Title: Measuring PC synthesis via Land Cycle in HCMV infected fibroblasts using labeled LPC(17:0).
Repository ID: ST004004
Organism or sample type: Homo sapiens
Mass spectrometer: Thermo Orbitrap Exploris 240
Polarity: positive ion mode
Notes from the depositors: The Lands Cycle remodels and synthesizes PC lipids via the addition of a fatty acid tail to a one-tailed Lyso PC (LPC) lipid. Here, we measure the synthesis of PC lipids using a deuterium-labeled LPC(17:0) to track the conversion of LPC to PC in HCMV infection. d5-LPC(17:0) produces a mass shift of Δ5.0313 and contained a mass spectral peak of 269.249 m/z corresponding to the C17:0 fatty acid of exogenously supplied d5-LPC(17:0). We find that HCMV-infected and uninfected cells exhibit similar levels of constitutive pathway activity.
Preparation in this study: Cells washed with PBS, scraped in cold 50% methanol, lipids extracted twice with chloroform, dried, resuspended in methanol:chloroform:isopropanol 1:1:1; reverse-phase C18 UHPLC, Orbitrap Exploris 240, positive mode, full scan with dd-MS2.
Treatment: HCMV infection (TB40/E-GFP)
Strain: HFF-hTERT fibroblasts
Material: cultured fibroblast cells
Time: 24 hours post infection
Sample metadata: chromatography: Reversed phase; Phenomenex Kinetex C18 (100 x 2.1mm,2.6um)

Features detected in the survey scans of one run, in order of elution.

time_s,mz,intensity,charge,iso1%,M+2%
1075,526.316,2.0e5,-,-,-
1078,506.311,9.3e4,-,-,-
1078,410.348,7.7e4,-,-,-
1078,479.320,1.8e5,-,-,-
1078,506.348,1.0e5,-,-,-
1079,685.616,1.1e5,-,-,-
1079,728.667,7.4e4,-,-,-
1080,981.867,1.0e5,-,-,-
1080,455.168,5.8e4,-,-,-
1082,377.215,2.4e5,-,-,-
1082,209.201,8.1e4,-,-,-
1083,548.358,1.2e5,-,-,-
1085,257.267,5.4e5,-,-,-
1085,756.699,6.0e4,-,-,-
1086,453.225,1.9e5,-,-,-
1095,209.117,4.6e5,-,-,-
1095,341.269,8.9e4,-,-,-
1096,548.394,6.2e4,-,-,-
1097,551.356,7.6e4,-,-,-
1097,725.366,1.1e5,-,-,-
1098,783.727,1.2e5,-,-,-
1098,377.196,9.9e4,-,-,-
1099,527.320,7.9e4,-,-,-
1099,502.353,4.2e5,-,-,-
1099,494.411,1.7e5,-,-,-
1100,512.264,6.7e4,-,-,-
1102,720.411,5.8e4,-,-,-
1109,773.275,5.8e4,-,-,-
1119,279.093,5.8e4,-,-,-
1123,665.308,8.2e4,-,-,-
1126,413.193,5.8e4,-,-,-
1127,251.164,1.0e5,-,-,-
1127,443.231,6.9e4,-,-,-
1130,359.205,2.2e5,-,-,-
1134,210.121,7.8e4,-,-,-
1138,489.225,6.9e5,-,-,-
1139,381.167,7.1e5,-,-,-
1139,554.348,8.8e4,-,-,-
1157,382.171,2.0e5,-,-,-
1158,535.153,8.8e4,-,-,-
1158,620.494,1.1e5,-,-,-
1160,713.648,7.2e4,-,-,-
1163,469.220,1.9e5,1,36,-
1166,440.358,1.2e5,-,-,-
1182,542.426,1.6e5,-,-,-
1182,985.898,1.1e5,-,-,-
1182,602.447,8.1e4,-,-,-
1182,357.318,7.8e4,-,-,-
1182,642.343,6.2e4,-,-,-
1184,401.184,9.9e4,-,-,-
1184,507.365,7.1e4,-,-,-
1188,358.368,1.0e5,-,-,-
1190,427.173,3.6e5,-,-,-
1191,630.479,1.2e5,-,-,-
1191,417.144,8.6e4,-,-,-
1194,478.389,7.0e5,-,-,-
1194,628.551,4.7e5,1,40,9
1194,656.582,4.1e5,-,-,-
1194,600.520,3.4e5,1,40,11
1194,450.358,2.9e5,-,-,-
1194,684.614,2.8e5,-,-,-
1194,520.436,2.7e5,-,-,-
1194,550.352,2.1e5,-,-,-
1194,569.367,1.9e5,-,-,-
1194,442.295,1.7e5,-,-,-
1194,712.645,1.6e5,-,-,-
1194,363.157,1.4e5,-,-,-
1194,274.274,1.3e5,-,-,-
1194,956.864,1.3e5,-,-,-
1194,750.559,1.0e5,-,-,-
1194,514.395,9.5e4,-,-,-
1194,904.745,5.8e4,-,-,-
1194,942.848,5.7e4,1,45,-
1195,572.437,1.7e5,-,-,-
1195,454.374,1.1e5,1,25,-
1195,431.243,7.7e4,-,-,-
1195,596.358,6.5e4,-,-,-
1196,396.332,8.9e4,-,-,-
1199,675.553,8.3e4,-,-,-
1212,563.428,4.4e5,-,-,-
1212,647.522,1.5e5,-,-,-
1212,903.740,7.5e4,-,-,-
1212,441.189,6.4e4,-,-,-
1214,451.361,9.3e4,-,-,-
1219,428.176,1.1e5,-,-,-
1223,285.154,6.4e4,-,-,-
1225,483.272,3.4e5,-,-,-
1232,536.400,1.0e5,-,-,-
1233,461.309,9.0e4,-,-,-
1235,592.463,1.7e5,-,-,-
1235,532.275,5.9e4,-,-,-
1236,400.181,5.7e5,-,-,-
1236,529.414,6.1e4,-,-,-
1236,467.165,1.3e5,-,-,-
1243,683.319,1.4e5,-,-,-
1245,564.432,1.6e5,-,-,-
1247,442.228,3.4e5,-,-,-
1247,498.400,1.4e5,-,-,-
1249,448.269,1.4e5,-,-,-
1251,420.345,6.6e4,-,-,-
